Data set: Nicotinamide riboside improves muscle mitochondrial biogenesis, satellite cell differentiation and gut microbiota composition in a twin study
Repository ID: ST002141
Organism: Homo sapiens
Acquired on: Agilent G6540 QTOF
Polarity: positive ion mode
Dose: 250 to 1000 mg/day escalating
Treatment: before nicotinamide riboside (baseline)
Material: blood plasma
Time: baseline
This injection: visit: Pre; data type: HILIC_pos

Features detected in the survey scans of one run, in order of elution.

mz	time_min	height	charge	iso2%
384.976	6.47	3.6e2	-	-
344.014	6.48	1.1e3	-	-
1081.989	6.48	9.0e2	-	-
302.019	6.48	9.0e2	-	-
1091.945	6.48	7.3e2	-	-
199.132	6.48	7.3e2	-	-
786.954	6.48	5.7e2	-	-
730.976	6.48	5.7e2	-	-
887.006	6.48	4.6e2	-	-
712.005	6.48	4.4e2	-	-
1059.007	6.49	1.4e3	-	-
713.003	6.49	9.3e2	-	-
239.149	6.49	6.2e2	-	-
208.135	6.49	6.2e2	-	-
142.097	6.49	5.9e2	-	-
409.372	6.49	5.8e2	-	-
689.017	6.49	3.7e2	-	-
813.087	6.49	3.6e2	-	-
787.950	6.50	8.0e2	-	-
158.155	6.50	5.6e2	-	-
180.086	6.50	5.2e2	-	-
139.050	6.50	5.0e2	-	-
266.223	6.50	4.7e2	-	-
1083.984	6.50	4.4e2	-	-
234.012	6.50	4.0e2	-	-
181.168	6.50	3.9e2	-	-
809.933	6.51	6.7e2	-	-
382.991	6.51	5.9e2	-	-
1133.954	6.51	4.0e2	-	-
736.990	6.52	1.1e3	1	-
488.951	6.52	5.3e2	-	-
734.989	6.52	4.8e2	-	-
600.467	6.52	4.7e2	-	-
181.133	6.52	3.8e2	-	-
381.986	6.53	8.8e2	-	-
735.982	6.53	8.6e2	-	-
143.118	6.53	6.3e2	-	-
867.112	6.54	1.2e3	-	-
114.055	6.54	7.2e2	-	-
493.074	6.54	7.1e2	-	-
102.054	6.54	6.9e2	-	-
757.966	6.54	4.1e2	-	-
513.420	6.54	3.7e2	-	-
113.071	6.55	1.8e3	-	-
544.093	6.55	1.7e3	-	-
868.118	6.55	1.3e3	-	-
116.071	6.55	8.7e2	-	-
494.071	6.55	8.4e2	-	-
70.065	6.55	7.9e2	-	-
543.083	6.55	7.9e2	-	-
890.103	6.55	6.9e2	-	-
889.096	6.55	6.6e2	-	-
226.181	6.55	6.5e2	-	-
115.086	6.55	4.8e2	-	-
251.187	6.55	4.0e2	-	-
565.066	6.55	3.9e2	-	-
220.067	6.55	3.7e2	-	-
141.102	6.56	5.5e2	-	-
257.220	6.56	4.1e2	-	-
758.969	6.56	4.1e2	-	-
285.299	6.56	4.0e2	-	-
165.112	6.56	3.8e2	-	-
139.123	6.57	1.4e3	-	-
136.112	6.57	8.6e2	-	-
225.131	6.57	6.8e2	-	-
239.151	6.57	5.1e2	-	-
196.145	6.57	4.3e2	-	-
1080.983	6.57	3.7e2	-	-
164.093	6.58	8.9e2	-	-
377.329	6.58	4.9e2	-	-
141.959	6.58	4.6e2	-	-
378.325	6.58	3.9e2	-	-
103.050	6.58	3.9e2	-	-
390.980	6.59	1.2e3	-	-
487.947	6.59	1.1e3	-	-
384.347	6.59	9.7e2	-	-
311.314	6.59	7.4e2	-	-
157.170	6.59	5.7e2	-	-
208.133	6.59	4.8e2	-	-
615.484	6.59	3.9e2	-	-
1104.966	6.59	3.7e2	-	-
527.430	6.59	3.5e2	-	-
380.335	6.60	9.1e2	-	-
389.973	6.60	7.1e2	-	-
312.324	6.60	4.9e2	-	-
123.055	6.60	4.7e2	-	-
316.322	6.60	4.4e2	-	-
734.982	6.60	3.8e2	-	-
157.060	6.61	7.4e2	-	-
111.091	6.61	3.9e2	-	-
468.088	6.62	6.5e2	-	-
125.986	6.62	5.7e2	-	-
133.098	6.63	6.6e2	-	-
377.323	6.63	5.1e2	-	-
437.342	6.63	4.5e2	-	-
398.373	6.63	4.1e2	-	-
56.049	6.64	5.7e2	-	-
365.105	6.64	4.7e2	-	-
203.063	6.65	4.4e2	-	-
276.194	6.66	7.4e2	-	-
199.131	6.66	7.1e2	-	-
272.231	6.66	6.6e2	-	-
223.986	6.66	6.2e2	-	-
162.125	6.66	4.5e2	-	-
227.173	6.67	6.5e2	-	-
748.965	6.67	3.9e2	-	-
90.935	6.67	3.9e2	-	-
237.232	6.68	6.3e2	-	-
420.999	6.68	5.5e2	-	-
279.159	6.68	4.8e2	-	-
122.054	6.69	1.1e3	-	-
724.982	6.69	6.4e2	-	-
497.425	6.69	4.1e2	-	-
726.985	6.69	4.0e2	-	-
380.337	6.70	9.8e2	-	-
212.144	6.70	7.4e2	-	-
428.337	6.70	6.5e2	-	-
658.511	6.70	5.8e2	-	-
746.961	6.70	5.5e2	-	-
333.299	6.70	4.1e2	-	-
141.066	6.70	4.1e2	-	-
394.165	6.71	8.2e2	-	-
152.118	6.71	6.3e2	-	-
112.039	6.71	5.1e2	-	-
615.483	6.71	4.6e2	-	-
322.285	6.71	3.7e2	-	-
239.149	6.72	6.3e2	-	-
261.119	6.72	6.3e2	-	-
453.398	6.72	4.8e2	-	-
563.093	6.73	1.2e3	-	-
585.073	6.73	7.8e2	-	-
276.197	6.73	7.3e2	-	-
239.064	6.73	6.3e2	-	-
728.981	6.73	4.3e2	-	-
584.064	6.73	4.2e2	-	-
165.110	6.73	3.6e2	-	-
189.087	6.74	1.2e3	-	-
562.084	6.74	9.6e2	-	-
336.320	6.74	8.8e2	-	-
171.077	6.74	7.7e2	-	-
617.027	6.74	5.8e2	-	-
195.185	6.74	5.7e2	-	-
261.045	6.74	5.7e2	-	-
262.140	6.74	5.6e2	-	-
316.321	6.74	5.3e2	-	-
595.046	6.74	5.3e2	-	-
138.055	6.74	4.0e2	-	-
104.071	6.75	1.5e3	-	-
644.493	6.75	4.8e2	-	-
679.510	6.75	4.0e2	-	-
289.292	6.76	4.6e2	-	-
419.997	6.77	8.4e2	-	-
565.566	6.77	6.7e2	-	-
600.467	6.77	5.6e2	-	-
377.328	6.77	5.2e2	-	-
198.158	6.77	3.7e2	-	-
225.129	6.78	4.1e2	-	-
496.420	6.79	1.0e3	1	-
157.061	6.79	8.3e2	-	-
229.199	6.79	5.4e2	-	-
707.490	6.79	5.3e2	-	-
185.056	6.80	5.2e2	-	-
257.222	6.80	4.3e2	-	-
367.989	6.81	8.4e2	-	-
276.194	6.81	7.2e2	-	-
227.155	6.81	4.8e2	-	-
312.325	6.81	4.7e2	-	-
199.129	6.82	5.1e2	-	-
114.066	6.82	3.9e2	-	-
468.389	6.83	1.3e3	-	-
664.456	6.83	8.4e2	-	-
114.056	6.83	5.3e2	-	-
56.049	6.83	5.2e2	-	-
381.988	6.83	4.2e2	-	-
237.235	6.83	4.2e2	-	-
615.488	6.83	3.7e2	-	-
172.956	6.84	4.2e2	-	-
312.361	6.84	4.0e2	-	-
226.159	6.85	7.0e2	-	-
363.309	6.85	5.1e2	-	-
437.344	6.85	4.3e2	-	-
365.344	6.85	4.2e2	-	-
223.988	6.86	6.6e2	-	-
103.050	6.86	6.4e2	-	-
527.434	6.86	5.7e2	-	-
322.285	6.86	4.5e2	-	-
157.134	6.86	4.1e2	-	-
227.174	6.87	9.3e2	-	-
168.123	6.87	6.0e2	-	-
272.232	6.87	5.9e2	-	-
413.268	6.87	4.3e2	-	-
205.082	6.88	8.1e2	-	-
149.023	6.88	8.1e2	-	-
538.539	6.88	5.4e2	-	-
425.365	6.88	4.2e2	-	-
468.964	6.89	6.5e2	-	-
142.097	6.89	5.1e2	-	-
167.013	6.89	4.9e2	-	-
123.055	6.89	4.4e2	-	-
308.294	6.91	7.7e2	-	-
208.134	6.92	5.5e2	-	-
276.199	6.92	5.4e2	-	-
134.044	6.92	4.7e2	-	-
165.112	6.92	4.0e2	-	-
243.287	6.93	4.8e2	-	-
325.201	6.93	4.0e2	-	-
150.127	6.94	4.0e2	-	-
524.068	6.95	5.8e2	-	-
157.170	6.97	5.8e2	-	-
213.195	6.97	5.1e2	-	-
219.996	6.97	4.6e2	-	-
223.218	6.97	3.8e2	-	-
200.041	6.98	1.7e3	-	-
373.068	6.98	1.2e3	-	-
502.088	6.98	1.1e3	-	-
365.064	6.98	1.1e3	-	-
375.066	6.98	7.4e2	-	-
556.020	6.98	3.5e2	-	-
387.048	6.99	8.9e2	-	-
256.001	6.99	5.8e2	-	-
409.370	6.99	5.0e2	-	-
240.029	6.99	4.3e2	-	-
377.093	7.00	5.5e2	-	-
395.359	7.00	4.7e2	-	-
245.972	7.00	4.3e2	-	-
312.326	7.00	3.6e2	-	-
111.055	7.01	6.1e2	-	-
193.143	7.03	6.2e2	-	-
394.165	7.04	8.6e2	-	-
147.078	7.04	4.2e2	-	-
210.161	7.04	4.1e2	-	-
658.506	7.05	4.3e2	-	-
126.102	7.06	1.5e3	-	-
223.988	7.06	3.6e2	-	-
125.072	7.07	7.7e2	-	-
708.508	7.07	6.3e2	-	-
377.324	7.07	6.2e2	-	-
243.287	7.08	4.2e2	-	-
428.386	7.08	3.8e2	-	-
363.308	7.08	3.7e2	-	-
184.985	7.10	8.3e2	-	-
679.508	7.10	3.6e2	-	-
336.320	7.11	6.6e2	-	-
172.956	7.11	4.7e2	-	-
266.223	7.12	6.9e2	-	-
316.323	7.12	5.7e2	-	-
193.142	7.13	9.5e2	-	-
125.986	7.13	5.0e2	-	-
229.194	7.14	4.5e2	-	-
497.426	7.14	4.3e2	-	-
521.129	7.14	4.3e2	-	-
157.132	7.14	4.0e2	-	-
600.462	7.14	3.7e2	-	-
116.071	7.15	1.0e3	-	-
130.097	7.15	1.0e3	-	-
225.129	7.15	6.7e2	-	-
282.280	7.15	5.5e2	-	-
237.233	7.17	9.6e2	-	-
182.985	7.17	8.5e2	-	-
225.134	7.17	5.0e2	-	-
226.160	7.18	6.5e2	-	-
437.346	7.19	4.6e2	-	-
239.150	7.19	3.7e2	-	-
158.964	7.19	3.6e2	-	-
364.341	7.20	1.0e3	-	-
289.293	7.20	4.7e2	-	-
137.069	7.20	3.9e2	-	-
556.444	7.21	8.1e2	-	-
346.009	7.21	8.0e2	-	-
145.984	7.21	5.4e2	-	-
181.133	7.21	5.0e2	-	-
203.065	7.22	5.8e2	-	-
125.071	7.22	4.0e2	-	-
378.318	7.22	3.8e2	-	-
229.200	7.23	5.3e2	-	-
368.999	7.23	5.0e2	-	-
143.117	7.23	4.9e2	-	-
112.039	7.23	4.8e2	-	-
167.013	7.23	4.8e2	-	-
223.217	7.23	4.2e2	-	-
675.674	7.23	4.2e2	-	-
156.113	7.23	3.8e2	-	-
325.201	7.24	5.2e2	-	-
90.935	7.24	5.1e2	-	-
538.537	7.24	4.6e2	-	-
147.079	7.24	3.9e2	-	-
428.337	7.25	5.3e2	-	-
340.350	7.26	4.3e2	-	-
145.076	7.26	3.7e2	-	-
199.129	7.27	8.4e2	-	-
227.156	7.27	6.8e2	-	-
104.071	7.28	1.5e3	-	-
239.148	7.28	5.1e2	-	-
231.065	7.28	4.7e2	-	-
84.081	7.29	1.7e3	-	-
129.102	7.29	8.9e2	-	-
435.321	7.29	7.8e2	-	-
527.436	7.29	7.0e2	-	-
483.408	7.29	6.3e2	-	-
515.105	7.29	4.7e2	-	-
347.139	7.30	1.0e3	-	-
493.121	7.30	6.2e2	-	-
169.095	7.30	5.7e2	-	-
208.134	7.31	7.4e2	-	-
333.301	7.32	4.2e2	-	-
702.533	7.32	3.6e2	-	-
255.156	7.33	4.0e2	-	-
70.065	7.34	9.7e2	-	-
193.142	7.34	6.5e2	-	-
439.378	7.34	4.7e2	-	-
114.055	7.34	3.9e2	-	-
182.985	7.35	1.7e3	-	-
311.313	7.35	5.3e2	-	-
413.266	7.35	5.0e2	-	-
336.323	7.36	6.8e2	-	-
242.223	7.36	3.6e2	-	-
288.290	7.37	1.3e3	1	-
172.956	7.38	7.0e2	-	-
145.076	7.38	6.0e2	-	-
385.351	7.38	4.2e2	-	-
513.417	7.38	3.6e2	-	-
469.393	7.39	4.1e2	-	-
214.252	7.39	3.7e2	-	-
213.196	7.42	5.3e2	-	-
124.038	7.42	4.7e2	-	-
368.995	7.42	4.6e2	-	-
141.958	7.43	1.3e3	-	-
384.402	7.43	5.4e2	-	-
363.311	7.44	5.1e2	-	-
285.299	7.44	3.7e2	-	-
322.286	7.45	5.1e2	-	-
131.929	7.45	3.8e2	-	-
111.055	7.46	6.8e2	-	-
437.347	7.46	5.7e2	-	-
195.186	7.46	4.3e2	-	-
193.141	7.47	6.7e2	-	-
203.063	7.47	4.7e2	-	-
239.081	7.47	4.4e2	-	-
162.127	7.48	4.1e2	-	-
628.502	7.49	5.4e2	-	-
226.181	7.49	4.9e2	-	-
157.133	7.49	3.9e2	-	-
565.567	7.50	6.0e2	-	-
227.157	7.50	5.1e2	-	-
137.071	7.50	4.8e2	-	-
140.962	7.50	3.8e2	-	-
64.015	7.52	1.5e3	-	-
105.954	7.52	1.4e3	-	-
227.175	7.52	7.2e2	-	-
239.151	7.52	6.0e2	-	-
272.232	7.52	4.4e2	-	-
181.170	7.52	4.1e2	-	-
453.397	7.52	3.6e2	-	-
214.253	7.53	3.8e2	-	-
380.337	7.54	9.4e2	-	-
537.532	7.54	6.6e2	-	-
212.145	7.54	5.0e2	-	-
199.135	7.54	4.7e2	-	-
708.510	7.55	6.3e2	1	-
181.988	7.55	4.3e2	-	-
130.159	7.56	1.9e3	-	-
355.012	7.56	1.8e3	-	-
357.008	7.56	7.9e2	-	-
225.132	7.56	7.6e2	-	-
325.199	7.56	5.0e2	-	-
285.299	7.56	4.7e2	-	-
239.017	7.59	1.2e3	-	-
145.985	7.59	7.5e2	-	-
212.143	7.59	6.5e2	-	-
152.037	7.60	1.3e3	-	-
153.033	7.60	1.0e3	-	-
223.990	7.60	9.8e2	-	-
350.016	7.60	8.8e2	-	-
527.435	7.60	5.4e2	-	-
307.005	7.61	7.2e2	-	-
358.368	7.61	4.9e2	-	-
112.007	7.61	3.9e2	-	-
424.363	7.62	9.5e2	-	-
322.283	7.62	6.0e2	-	-
111.010	7.62	4.2e2	-	-
614.484	7.63	6.9e2	-	-
197.990	7.63	5.8e2	-	-
924.015	7.63	4.7e2	-	-
333.298	7.63	3.6e2	-	-
237.232	7.64	5.6e2	-	-
167.013	7.66	7.1e2	-	-
157.135	7.66	4.5e2	-	-
384.402	7.67	5.1e2	-	-
425.363	7.67	4.3e2	-	-
354.933	7.68	3.7e2	-	-
371.000	7.69	1.1e3	-	-
195.147	7.69	4.2e2	-	-
497.426	7.69	3.5e2	-	-
225.129	7.70	5.3e2	-	-
565.566	7.70	5.3e2	-	-
227.176	7.71	5.2e2	-	-
279.160	7.71	4.1e2	-	-
168.124	7.72	7.0e2	-	-
600.466	7.73	5.6e2	-	-
145.076	7.73	5.2e2	-	-
